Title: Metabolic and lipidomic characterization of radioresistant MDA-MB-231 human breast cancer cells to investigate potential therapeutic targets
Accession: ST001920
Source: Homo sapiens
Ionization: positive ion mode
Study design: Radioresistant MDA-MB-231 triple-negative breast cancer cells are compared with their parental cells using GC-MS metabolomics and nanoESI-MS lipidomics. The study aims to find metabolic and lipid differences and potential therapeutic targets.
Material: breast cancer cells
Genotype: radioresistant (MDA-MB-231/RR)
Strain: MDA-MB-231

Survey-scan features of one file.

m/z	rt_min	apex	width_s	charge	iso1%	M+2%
797.0	1.28	2.2e4	5	-	-	-
834.7	1.28	2.2e4	2	1	77	-
601.1	1.28	2.2e4	1	-	-	-
565.3	1.28	2.1e4	3	-	-	-
613.4	1.28	2.1e4	3	-	-	-
614.5	1.28	2.0e4	5	-	-	-
826.8	1.28	1.9e4	6	-	-	-
793.3	1.28	1.9e4	5	-	-	-
810.8	1.28	1.9e4	3	-	-	-
832.2	1.28	1.8e4	1	-	-	-
768.6	1.28	1.8e4	5	-	-	-
734.2	1.28	1.8e4	6	-	-	-
776.3	1.28	1.8e4	4	-	-	-
614.2	1.28	1.7e4	11	-	-	-
828.4	1.28	1.7e4	5	-	-	-
835.4	1.28	1.7e4	5	-	-	-
1038.1	1.28	1.6e4	5	-	-	-
806.9	1.28	2.7e4	3	-	-	-
1015.9	1.28	1.6e4	2	-	-	-
1015.4	1.28	2.5e4	1	1	66	-
792.3	1.28	2.4e4	3	1	74	-
764.9	1.28	2.3e4	5	-	-	-
508.2	1.28	2.0e4	4	-	-	-
792.8	1.28	2.0e4	6	1	74	-
509.8	1.28	1.9e4	4	-	-	-
820.8	1.29	3.2e4	5	1	74	-
821.7	1.29	2.3e4	5	-	-	-
735.5	1.29	1.7e4	7	-	-	-
786.2	1.31	2.9e4	3	-	-	-
585.0	1.31	2.6e4	2	1	35	-
1009.5	1.31	2.5e4	2	-	-	-
801.2	1.31	2.5e4	1	-	-	-
800.6	1.31	2.5e4	1	-	-	-
732.4	1.31	2.3e4	2	-	-	-
808.6	1.31	2.1e4	1	-	-	-
986.6	1.31	2.0e4	7	1	48	-
765.2	1.31	1.7e4	3	1	75	-
506.8	1.32	3.4e4	3	-	-	-
806.2	1.33	3.5e4	2	-	-	-
613.0	1.35	3.5e4	1	-	-	-
